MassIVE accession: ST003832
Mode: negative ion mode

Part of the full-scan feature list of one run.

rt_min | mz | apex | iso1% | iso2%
7.28 | 367.070 | 1.3e5 | - | -
7.28 | 368.048 | 1.1e5 | - | -
7.28 | 147.049 | 7.1e4 | - | -
7.28 | 687.109 | 4.3e4 | - | -
7.28 | 456.106 | 4.2e4 | - | -
7.30 | 304.068 | 2.4e5 | - | -
7.31 | 119.035 | 3.3e5 | - | -
7.31 | 188.029 | 3.0e5 | - | -
7.31 | 158.023 | 1.7e5 | - | -
7.31 | 207.051 | 1.3e5 | - | -
7.31 | 346.060 | 7.2e4 | 35 | -
7.31 | 129.024 | 6.0e4 | - | -
7.31 | 330.065 | 5.9e4 | - | -
7.31 | 128.980 | 3.9e4 | - | -
7.31 | 244.047 | 3.9e4 | - | -
7.33 | 394.068 | 1.2e5 | - | -
7.33 | 333.028 | 9.3e4 | - | -
7.33 | 381.086 | 7.1e4 | - | -
7.33 | 169.015 | 3.2e5 | - | -
7.33 | 353.037 | 2.9e5 | - | -
7.33 | 393.084 | 2.5e5 | - | -
7.33 | 130.999 | 2.3e5 | - | -
7.33 | 223.046 | 2.3e5 | - | -
7.33 | 221.067 | 1.8e5 | - | -
7.33 | 270.102 | 1.7e5 | 13 | -
7.33 | 321.064 | 1.7e5 | - | -
7.33 | 361.023 | 1.6e5 | - | -
7.33 | 247.046 | 1.3e5 | - | -
7.33 | 395.084 | 1.3e5 | - | -
7.33 | 157.026 | 1.3e5 | - | -
7.33 | 351.075 | 1.2e5 | - | -
7.33 | 341.037 | 1.1e5 | - | -
7.33 | 143.035 | 9.8e4 | - | -
7.33 | 415.074 | 9.0e4 | - | -
7.33 | 349.023 | 6.2e4 | - | -
7.33 | 126.020 | 6.0e4 | - | -
7.33 | 232.047 | 5.3e4 | - | -
7.33 | 451.090 | 5.1e4 | - | -
7.33 | 249.062 | 4.9e4 | - | -
7.33 | 260.041 | 4.6e4 | - | -
7.33 | 179.057 | 4.2e4 | - | -
7.33 | 349.042 | 3.7e4 | - | -
7.33 | 349.078 | 3.6e4 | - | -
7.35 | 345.047 | 1.1e5 | - | -
7.35 | 367.053 | 8.7e4 | - | -
7.35 | 348.039 | 6.0e4 | - | -
7.35 | 375.038 | 5.5e4 | - | -
7.35 | 287.041 | 5.5e4 | - | -
7.35 | 245.078 | 5.0e4 | - | -
7.35 | 335.063 | 4.8e4 | - | -
7.36 | 88.004 | 3.0e5 | - | -
7.36 | 104.035 | 1.2e5 | - | -
7.36 | 116.035 | 1.1e5 | - | -
7.36 | 113.036 | 1.1e5 | - | -
7.36 | 151.061 | 1.1e5 | - | -
7.36 | 116.007 | 9.8e4 | - | -
7.36 | 171.067 | 9.1e4 | - | -
7.36 | 129.092 | 7.8e4 | - | -
7.36 | 273.073 | 7.1e4 | - | -
7.36 | 449.106 | 6.9e4 | - | -
7.36 | 189.029 | 5.3e4 | - | -
7.36 | 137.025 | 5.3e4 | - | -
7.36 | 318.065 | 5.2e4 | - | -
7.36 | 200.021 | 3.8e4 | - | -
7.38 | 203.020 | 3.1e5 | - | -
7.38 | 176.020 | 2.5e5 | - | -
7.38 | 293.052 | 1.8e5 | - | -
7.38 | 537.073 | 1.8e5 | 28 | -
7.38 | 305.052 | 1.3e5 | - | -
7.38 | 441.070 | 1.1e5 | 20 | -
7.38 | 392.064 | 1.0e5 | - | -
7.38 | 129.014 | 7.9e4 | - | -
7.38 | 279.073 | 7.7e4 | - | -
7.38 | 396.069 | 7.7e4 | - | -
7.38 | 403.071 | 6.7e4 | - | -
7.38 | 159.015 | 5.7e4 | - | -
7.38 | 333.047 | 5.5e4 | - | -
7.38 | 169.099 | 5.5e4 | - | -
7.38 | 132.030 | 5.3e4 | - | -
7.38 | 901.139 | 5.2e4 | - | -
7.38 | 157.015 | 5.0e4 | - | -
7.38 | 156.030 | 4.8e4 | - | -
7.38 | 199.025 | 4.1e4 | - | -
7.38 | 387.039 | 3.5e4 | - | -
7.38 | 447.096 | 3.4e4 | - | -
7.38 | 396.085 | 3.4e4 | - | -
7.38 | 366.074 | 3.4e4 | - | -
7.40 | 288.976 | 1.6e5 | - | -
7.40 | 275.041 | 1.3e5 | - | -
7.40 | 365.054 | 1.3e5 | - | -
7.40 | 439.055 | 3.8e4 | - | -
7.40 | 504.081 | 3.6e4 | - | -
7.40 | 350.079 | 3.5e4 | - | -
7.41 | 152.996 | 3.8e5 | - | -
7.41 | 392.037 | 2.1e5 | 20 | -
7.41 | 245.031 | 1.7e5 | - | -
7.41 | 374.055 | 9.2e4 | - | -
7.41 | 157.051 | 5.4e4 | - | -
7.41 | 127.040 | 4.8e4 | - | -
7.41 | 418.068 | 4.3e4 | - | -
7.41 | 375.058 | 3.9e4 | - | -
7.41 | 345.084 | 3.7e4 | - | -
7.41 | 300.037 | 3.7e4 | - | -
7.43 | 424.064 | 4.9e5 | - | -
7.43 | 555.086 | 5.1e4 | - | -
7.43 | 452.086 | 4.7e4 | - | -
7.43 | 263.041 | 3.8e4 | - | -
7.43 | 390.037 | 3.8e5 | - | -
7.43 | 114.020 | 2.7e5 | - | -
7.43 | 493.101 | 1.3e5 | - | -
7.43 | 404.053 | 1.2e5 | - | -
7.43 | 272.041 | 1.2e5 | - | -
7.43 | 407.029 | 1.2e5 | - | -
7.43 | 208.047 | 5.3e4 | - | -
7.43 | 869.114 | 4.6e4 | - | -
7.43 | 191.008 | 4.5e4 | - | -
7.43 | 360.027 | 4.0e4 | - | -
7.43 | 435.060 | 3.5e4 | - | -
7.46 | 637.072 | 7.1e4 | - | -
7.46 | 431.064 | 4.8e4 | - | -
7.46 | 358.016 | 3.5e4 | - | -
7.48 | 408.047 | 2.5e5 | - | -
7.48 | 205.036 | 1.7e5 | - | -
7.48 | 189.091 | 1.5e5 | - | -
7.48 | 191.011 | 1.3e5 | - | -
7.48 | 410.047 | 1.2e5 | 38 | -
7.48 | 191.028 | 9.2e4 | - | -
7.48 | 186.087 | 8.4e4 | - | -
7.48 | 187.098 | 7.5e4 | - | -
7.48 | 191.090 | 7.2e4 | - | -
7.48 | 354.040 | 4.9e4 | - | -
7.48 | 216.032 | 4.6e4 | - | -
7.48 | 380.037 | 4.4e4 | - | -
7.48 | 145.061 | 3.6e4 | - | -
7.50 | 228.052 | 5.1e4 | - | -
7.51 | 289.021 | 9.8e4 | - | -
7.51 | 784.156 | 8.5e4 | - | -
7.51 | 126.905 | 7.8e4 | - | -
7.51 | 145.020 | 6.5e4 | - | -
7.51 | 190.949 | 6.3e4 | - | -
7.51 | 103.999 | 4.4e4 | - | -
7.51 | 189.052 | 4.3e4 | - | -
7.51 | 465.106 | 3.9e4 | - | -
7.53 | 477.070 | 1.0e5 | - | -
7.53 | 405.085 | 3.9e5 | - | -
7.53 | 265.057 | 3.2e5 | - | -
7.53 | 460.078 | 2.2e5 | - | -
7.53 | 404.089 | 1.1e5 | - | -
7.53 | 392.049 | 4.3e4 | - | -
7.53 | 261.075 | 4.3e4 | - | -
7.53 | 446.076 | 4.3e4 | - | -
7.53 | 177.004 | 4.0e4 | - | -
7.53 | 425.095 | 3.7e4 | - | -
7.53 | 443.014 | 3.7e4 | - | -
7.53 | 258.062 | 3.5e4 | - | -
7.55 | 479.086 | 4.6e5 | - | -
7.55 | 453.089 | 2.6e5 | - | -
7.55 | 487.095 | 2.3e5 | - | -
7.55 | 303.036 | 1.1e5 | - | -
7.55 | 471.100 | 9.2e4 | 18 | -
7.55 | 478.102 | 6.1e4 | - | -
7.56 | 433.080 | 2.4e5 | 13 | -
7.56 | 215.020 | 1.6e5 | - | -
7.56 | 469.084 | 1.3e5 | 20 | -
7.56 | 449.075 | 1.0e5 | - | -
7.56 | 113.024 | 9.6e4 | - | -
7.56 | 145.008 | 7.3e4 | - | -
7.56 | 288.054 | 6.4e4 | - | -
7.56 | 172.958 | 6.2e4 | - | -
7.56 | 260.054 | 5.6e4 | - | -
7.56 | 290.052 | 5.2e4 | - | -
7.56 | 432.084 | 5.1e4 | - | -
7.56 | 447.059 | 4.9e4 | - | -
7.56 | 493.082 | 3.4e4 | - | -
7.58 | 478.088 | 1.3e5 | - | -
7.58 | 243.051 | 1.2e5 | - | -
7.58 | 228.999 | 4.3e4 | - | -
7.58 | 531.116 | 1.3e5 | 26 | -
7.58 | 287.058 | 9.5e4 | - | -
7.58 | 159.030 | 7.6e4 | - | -
7.58 | 153.020 | 7.1e4 | - | -
7.58 | 406.089 | 6.0e4 | - | -
7.58 | 233.047 | 5.2e4 | - | -
7.58 | 130.051 | 5.0e4 | - | -
7.58 | 86.033 | 4.5e4 | - | -
7.58 | 512.090 | 4.4e4 | - | -
7.58 | 281.249 | 4.0e4 | - | -
7.61 | 375.075 | 4.1e5 | 16 | -
7.61 | 374.079 | 1.1e5 | - | -
7.61 | 480.089 | 7.8e4 | - | -
7.61 | 128.983 | 7.1e4 | - | -
7.61 | 304.049 | 4.9e4 | - | -
7.61 | 655.081 | 4.7e4 | - | -
7.61 | 109.041 | 3.9e4 | - | -
7.61 | 266.060 | 3.7e4 | - | -
7.61 | 459.098 | 3.5e4 | - | -
7.63 | 398.059 | 3.4e5 | - | -
7.63 | 475.090 | 2.1e5 | - | -
7.63 | 488.098 | 4.1e4 | 30 | -
7.63 | 259.046 | 1.8e5 | - | -
7.63 | 201.041 | 1.5e5 | - | -
7.63 | 191.011 | 9.8e4 | - | -
7.63 | 146.025 | 5.2e4 | - | -
7.63 | 502.105 | 5.0e4 | - | -
7.63 | 253.002 | 4.8e4 | - | -
7.63 | 131.016 | 4.5e4 | - | -
7.63 | 149.046 | 4.5e4 | - | -
7.63 | 484.095 | 4.1e4 | - | -
7.63 | 137.025 | 3.9e4 | - | -
7.63 | 432.060 | 3.7e4 | - | -
7.66 | 218.036 | 3.3e5 | - | -
7.66 | 218.031 | 2.8e5 | - | -
7.66 | 106.023 | 2.5e5 | - | -
7.66 | 72.993 | 1.9e5 | - | -
7.66 | 145.009 | 1.1e5 | - | -
7.66 | 105.016 | 6.2e4 | - | -
7.66 | 275.022 | 6.2e4 | - | -
7.66 | 129.015 | 5.9e4 | - | -
7.66 | 107.024 | 5.8e4 | - | -
7.66 | 206.023 | 5.6e4 | - | -
7.66 | 438.051 | 5.0e4 | - | -
7.66 | 189.022 | 3.8e4 | - | -
7.68 | 297.047 | 2.6e5 | - | -
7.68 | 407.048 | 1.5e5 | - | -
7.68 | 290.033 | 4.3e4 | - | -
7.68 | 278.041 | 3.6e4 | - | -
7.68 | 304.036 | 2.4e5 | - | -
7.68 | 293.033 | 1.5e5 | - | -
7.68 | 279.036 | 1.0e5 | - | -
7.68 | 276.041 | 8.5e4 | - | -
7.68 | 353.093 | 5.7e4 | - | -
7.68 | 292.037 | 4.4e4 | - | -
7.68 | 404.065 | 4.2e4 | - | -
7.68 | 216.032 | 4.0e4 | - | -
7.68 | 208.993 | 3.9e4 | - | -
7.70 | 319.047 | 2.8e5 | - | -
7.71 | 87.020 | 3.2e5 | - | -
7.71 | 220.035 | 1.3e5 | - | -
7.71 | 322.059 | 7.0e4 | - | -
7.71 | 228.013 | 6.4e4 | - | -
7.71 | 101.036 | 5.6e4 | - | -
7.71 | 208.047 | 5.3e4 | - | -
7.71 | 129.024 | 5.2e4 | - | -
7.71 | 337.059 | 4.1e4 | - | -
7.71 | 179.057 | 3.5e4 | - | -
7.73 | 352.089 | 3.8e5 | - | -
7.73 | 438.070 | 1.5e5 | - | -
7.73 | 128.983 | 8.2e4 | - | -
7.73 | 399.062 | 6.3e4 | - | -
7.73 | 217.047 | 5.0e4 | - | -
7.73 | 206.041 | 4.2e4 | - | -
7.73 | 291.017 | 4.0e4 | - | -
7.73 | 123.057 | 3.9e4 | - | -
7.73 | 413.070 | 3.8e4 | - | -
7.73 | 358.040 | 3.7e4 | - | -
7.73 | 440.015 | 3.5e4 | - | -
7.75 | 394.044 | 2.9e5 | - | -
7.75 | 248.046 | 2.7e5 | - | -
7.75 | 420.059 | 1.7e5 | - | -
7.76 | 277.038 | 3.3e5 | - | -
7.76 | 259.027 | 1.4e5 | - | -
7.76 | 416.069 | 1.4e5 | 23 | -
7.76 | 250.046 | 7.9e4 | - | -
7.76 | 420.041 | 6.9e4 | - | -
7.76 | 423.041 | 5.7e4 | - | -
7.76 | 295.068 | 4.8e4 | - | -
7.76 | 189.041 | 4.8e4 | - | -
7.76 | 492.081 | 3.9e4 | - | -
7.76 | 258.031 | 3.5e4 | - | -
7.76 | 439.103 | 3.5e4 | - | -
7.78 | 144.030 | 2.7e5 | - | -
7.78 | 135.945 | 1.5e5 | - | -
7.78 | 424.064 | 1.2e5 | - | -
7.78 | 421.079 | 9.7e4 | - | -
7.78 | 276.073 | 7.4e4 | - | -
7.78 | 193.036 | 4.7e4 | - | -
7.78 | 145.051 | 4.6e4 | - | -
7.81 | 422.076 | 2.7e5 | - | -
7.81 | 425.058 | 2.4e5 | - | -
7.81 | 72.993 | 2.0e5 | - | -
7.81 | 275.041 | 1.7e5 | - | -
7.81 | 376.034 | 1.3e5 | - | -
7.81 | 405.060 | 9.1e4 | - | -
7.81 | 443.068 | 7.7e4 | - | -
7.81 | 422.039 | 6.5e4 | - | -
7.81 | 137.941 | 6.1e4 | - | -
7.81 | 144.968 | 5.1e4 | - | -
7.81 | 423.041 | 5.0e4 | - | -
7.81 | 93.035 | 4.0e4 | - | -
7.81 | 590.056 | 3.6e4 | - | -
7.83 | 253.093 | 8.0e4 | - | -
7.83 | 127.040 | 5.0e4 | - | -
7.83 | 400.074 | 4.5e4 | - | -
7.83 | 137.025 | 3.8e4 | - | -
7.86 | 128.983 | 1.2e5 | - | -
7.86 | 338.045 | 9.8e4 | - | -
7.86 | 145.020 | 7.4e4 | - | -
7.86 | 229.036 | 5.7e4 | - | -
7.86 | 245.043 | 5.5e4 | - | -
7.86 | 145.061 | 5.5e4 | - | -
7.86 | 191.091 | 4.4e4 | - | -
7.86 | 563.108 | 4.0e4 | 21 | -
7.86 | 129.059 | 3.5e4 | - | -
7.88 | 112.988 | 4.5e5 | - | -
7.88 | 439.090 | 1.9e5 | - | -
7.88 | 393.049 | 1.0e5 | - | -
7.88 | 154.015 | 4.9e4 | - | -
7.88 | 523.075 | 3.7e4 | - | -
7.91 | 147.019 | 1.3e5 | - | -
7.91 | 171.041 | 1.2e5 | - | -
7.91 | 145.009 | 8.4e4 | - | -
7.91 | 96.970 | 4.4e4 | - | -
7.91 | 219.015 | 4.0e4 | - | -
7.93 | 330.047 | 4.6e5 | 14 | -
7.93 | 468.105 | 3.4e5 | - | -
7.93 | 349.058 | 3.2e5 | - | -
7.93 | 426.058 | 1.0e5 | - | -
7.93 | 145.010 | 7.9e4 | - | -
7.93 | 152.981 | 7.8e4 | - | -
7.93 | 191.013 | 7.6e4 | - | -
7.93 | 134.988 | 5.3e4 | - | -
7.93 | 376.101 | 5.1e4 | - | -
7.93 | 144.969 | 4.9e4 | - | -
7.93 | 103.999 | 4.5e4 | - | -
7.93 | 364.070 | 3.5e4 | - | -
7.93 | 263.041 | 3.4e4 | - | -
7.96 | 390.982 | 4.8e4 | - | -
7.96 | 86.033 | 4.4e4 | - | -
7.96 | 495.111 | 3.9e4 | - | -
7.98 | 371.048 | 4.9e5 | - | -
7.98 | 419.068 | 3.6e5 | - | -
7.98 | 397.044 | 2.5e5 | - | -
7.98 | 210.034 | 2.4e5 | - | -
7.98 | 172.948 | 2.1e5 | - | -
7.98 | 307.031 | 1.7e5 | - | -
7.98 | 402.062 | 1.7e5 | 33 | -
7.98 | 405.030 | 1.4e5 | - | -
7.98 | 441.089 | 1.4e5 | 30 | -
7.98 | 386.035 | 9.3e4 | - | -
7.98 | 132.030 | 8.2e4 | - | -
7.98 | 211.035 | 7.6e4 | - | -
7.98 | 291.036 | 7.5e4 | - | -
7.98 | 131.035 | 6.7e4 | - | -
7.98 | 367.033 | 6.6e4 | - | -
7.98 | 96.009 | 6.4e4 | - | -
7.98 | 336.058 | 5.6e4 | - | -
7.98 | 366.039 | 5.0e4 | - | -
7.98 | 281.028 | 4.9e4 | - | -
7.98 | 222.992 | 4.3e4 | - | -
7.98 | 371.975 | 3.9e4 | - | -
7.98 | 435.079 | 3.9e4 | - | -
8.01 | 427.054 | 2.9e5 | - | -
8.01 | 351.022 | 1.5e5 | - | -
8.01 | 341.037 | 1.1e5 | - | -
8.01 | 382.064 | 1.1e5 | - | -
8.01 | 238.979 | 9.8e4 | - | -
8.01 | 86.025 | 7.9e4 | - | -
8.01 | 129.031 | 7.9e4 | - | -
8.01 | 302.052 | 7.8e4 | - | -
8.01 | 380.037 | 7.5e4 | - | -
8.01 | 425.039 | 6.7e4 | - | -
8.01 | 116.007 | 6.6e4 | - | -
8.01 | 305.016 | 6.5e4 | - | -
8.01 | 293.997 | 4.1e4 | - | -
8.01 | 411.048 | 3.9e4 | - | -
8.03 | 372.051 | 6.7e4 | - | -
8.03 | 128.983 | 4.9e5 | - | -
8.03 | 173.069 | 3.4e5 | - | -
8.03 | 325.018 | 1.0e5 | - | -
8.03 | 387.019 | 9.7e4 | - | -
8.03 | 423.005 | 5.0e4 | - | -
8.03 | 332.032 | 4.8e4 | - | -
8.03 | 384.982 | 4.7e4 | - | -
8.03 | 402.030 | 4.3e4 | - | -
8.03 | 205.036 | 4.3e4 | - | -
8.03 | 331.068 | 3.7e4 | - | -
8.05 | 396.060 | 4.0e4 | - | -
8.06 | 390.049 | 2.3e5 | - | -
8.06 | 72.993 | 2.2e5 | - | -
8.06 | 162.041 | 1.8e5 | - | -
8.06 | 406.993 | 1.5e5 | - | -
8.06 | 360.026 | 1.1e5 | - | -
8.06 | 505.105 | 1.0e5 | - | -
8.06 | 84.009 | 8.9e4 | - | -
8.06 | 387.037 | 7.8e4 | - | -
8.06 | 396.047 | 7.3e4 | - | -
8.06 | 397.009 | 7.1e4 | - | -
8.06 | 389.017 | 6.0e4 | - | -
8.06 | 422.004 | 5.9e4 | - | -
8.06 | 235.046 | 5.7e4 | - | -
8.06 | 428.058 | 5.6e4 | - | -
8.06 | 372.039 | 5.6e4 | - | -
8.06 | 443.015 | 5.4e4 | - | -
8.06 | 354.016 | 4.9e4 | - | -
8.06 | 467.085 | 4.9e4 | - | -
8.06 | 410.059 | 4.5e4 | - | -
8.08 | 373.023 | 4.7e5 | - | -
8.08 | 389.058 | 2.0e5 | - | -
8.08 | 335.027 | 8.0e4 | - | -
8.08 | 343.013 | 5.4e4 | - | -
